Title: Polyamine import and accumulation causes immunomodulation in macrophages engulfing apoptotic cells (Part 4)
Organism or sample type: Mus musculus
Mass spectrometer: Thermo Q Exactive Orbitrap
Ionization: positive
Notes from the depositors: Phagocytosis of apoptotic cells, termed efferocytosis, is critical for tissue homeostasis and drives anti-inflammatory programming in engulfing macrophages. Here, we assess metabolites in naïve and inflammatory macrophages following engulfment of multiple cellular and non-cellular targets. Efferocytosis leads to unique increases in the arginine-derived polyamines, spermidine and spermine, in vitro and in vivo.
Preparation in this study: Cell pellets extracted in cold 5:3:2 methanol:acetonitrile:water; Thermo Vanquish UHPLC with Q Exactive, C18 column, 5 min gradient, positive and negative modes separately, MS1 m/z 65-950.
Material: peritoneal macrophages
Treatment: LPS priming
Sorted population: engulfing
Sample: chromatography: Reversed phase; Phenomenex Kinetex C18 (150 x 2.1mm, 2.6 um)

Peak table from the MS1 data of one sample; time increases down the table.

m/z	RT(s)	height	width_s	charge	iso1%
226.974	275	6.7e4	2	-	-
194.979	275	6.4e4	3	-	-
114.021	275	1.2e5	2	-	-
100.059	275	7.9e4	7	-	-
154.985	276	1.1e5	4	-	-
89.009	276	8.3e4	3	-	-
136.112	276	6.8e4	4	-	-
187.959	276	6.7e4	6	-	-
110.017	277	1.4e5	13	-	-
141.952	277	1.3e5	7	-	-
122.068	277	1.3e5	28	-	-
112.520	277	1.0e5	13	-	-
101.528	277	1.0e5	5	-	-
99.514	277	8.8e4	7	-	-
73.066	277	8.1e4	11	-	-
179.063	277	7.8e4	5	-	-
158.117	277	7.6e4	9	-	-
111.044	277	7.2e4	4	-	-
164.070	277	5.8e4	3	-	-
124.039	277	1.4e5	4	-	-
154.996	277	1.3e5	15	-	-
159.149	277	7.1e4	5	-	-
114.022	278	1.1e5	6	-	-
125.972	278	8.0e4	9	-	-
153.127	278	7.7e4	4	-	-
149.023	278	7.3e4	11	-	-
113.968	279	1.5e5	18	-	-
124.039	279	1.5e5	6	-	-
197.153	279	7.6e4	6	-	-
226.011	279	6.8e4	8	-	-
175.090	279	5.6e4	3	-	-
113.961	280	1.7e5	5	-	-
141.953	280	1.1e5	9	-	-
163.940	280	5.9e4	2	-	-
90.009	280	1.3e5	1	-	-
154.985	280	1.1e5	7	-	-
114.961	280	7.3e4	6	-	-
326.919	280	6.4e4	4	-	-
267.042	281	7.3e4	10	-	-
190.979	281	7.2e4	3	-	-
173.956	281	7.2e4	5	-	-
216.123	281	8.2e4	10	-	-
129.102	281	7.2e4	7	-	-
79.520	281	6.3e4	3	-	-
195.138	281	6.1e4	7	-	-
330.915	281	5.8e4	2	-	-
90.009	282	1.5e5	5	-	-
320.883	282	9.1e4	7	-	-
295.870	282	8.2e4	4	-	-
239.000	282	7.8e4	3	-	-
159.976	282	7.6e4	3	-	-
184.989	282	7.3e4	4	-	-
113.096	282	7.1e4	7	-	-
116.018	282	6.9e4	3	-	-
194.979	282	6.1e4	6	-	-
226.974	282	7.2e4	2	-	-
283.262	282	7.1e4	2	-	-
136.062	282	6.3e4	5	-	-
97.029	282	5.7e4	3	-	-
302.913	282	8.1e4	7	-	-
176.952	282	7.6e4	6	-	-
137.082	282	5.7e4	4	-	-
110.017	283	1.2e5	7	-	-
223.027	283	8.3e4	10	-	-
182.950	283	7.4e4	11	-	-
178.975	283	7.2e4	6	-	-
344.013	283	5.9e4	4	-	-
89.009	283	7.8e4	6	-	-
254.948	283	6.8e4	4	-	-
165.091	284	5.7e4	4	-	-
288.918	284	9.6e4	17	-	-
264.054	284	7.8e4	13	-	-
171.959	284	6.6e4	5	-	-
214.003	284	6.0e4	4	-	-
136.087	284	5.9e4	4	-	-
200.991	284	5.6e4	3	-	-
119.086	284	6.7e4	15	-	-
113.096	284	6.2e4	4	-	-
195.138	285	6.8e4	2	-	-
181.993	285	6.5e4	9	-	-
111.067	285	6.7e4	2	-	-
159.149	285	6.6e4	5	-	-
168.990	285	6.9e4	11	-	-
197.153	286	6.1e4	4	-	-
131.070	286	5.4e4	3	-	-
124.039	287	1.3e5	5	-	-
153.127	287	6.1e4	8	-	-
173.117	287	5.6e4	3	-	-
241.215	287	5.6e4	2	-	-
152.947	287	5.4e4	2	-	-
91.025	287	8.7e4	11	-	-
302.913	287	5.9e4	3	-	-
199.000	287	5.7e4	3	-	-
113.969	287	5.4e4	5	-	-
141.953	288	9.2e4	3	-	-
154.983	288	8.7e4	2	-	-
381.985	288	6.0e4	7	-	-
113.035	288	5.9e4	3	-	-
194.979	288	5.5e4	2	-	-
142.122	288	5.3e4	4	-	-
116.966	288	5.9e4	1	-	-
178.975	288	5.8e4	6	-	-
116.018	288	5.6e4	2	-	-
104.524	288	5.0e4	2	-	-
216.123	288	8.0e4	5	-	-
119.014	288	6.9e4	6	-	-
144.138	288	6.7e4	9	-	-
109.065	288	6.0e4	4	-	-
85.048	288	5.6e4	3	-	-
197.117	288	5.6e4	4	-	-
182.976	290	1.4e5	9	-	-
113.960	290	1.1e5	7	-	-
125.972	290	5.2e4	2	-	-
295.896	290	5.1e4	4	-	-
152.947	291	6.7e4	3	-	-
214.003	291	5.6e4	2	-	-
97.065	291	5.9e4	8	-	-
128.046	291	6.1e4	4	-	-
226.011	292	7.0e4	5	-	-
129.055	292	8.2e4	13	-	-
137.081	292	4.7e4	2	-	-
177.956	292	5.3e4	2	-	-
344.013	292	5.0e4	4	-	-
110.017	293	1.1e5	5	-	-
176.952	293	6.1e4	6	-	-
85.048	293	6.0e4	5	-	-
79.520	293	5.7e4	2	-	-
175.107	293	4.9e4	3	-	-
159.076	293	4.7e4	2	-	-
126.078	293	5.8e4	2	-	-
121.101	293	5.0e4	2	-	-
91.025	294	6.6e4	2	-	-
217.154	294	6.3e4	4	-	-
290.912	294	6.0e4	2	-	-
159.149	294	5.8e4	4	-	-
254.949	294	5.7e4	4	-	-
98.962	294	5.1e4	3	-	-
178.086	294	4.7e4	3	-	-
129.055	296	7.4e4	4	-	-
97.029	296	6.6e4	5	-	-
110.522	296	1.0e6	4	-	-
138.028	296	7.9e4	5	-	-
200.991	296	5.4e4	2	-	-
331.915	296	5.7e4	7	-	-
217.154	297	6.1e4	2	-	-
83.086	297	5.4e4	4	-	-
132.004	299	5.4e4	4	-	-
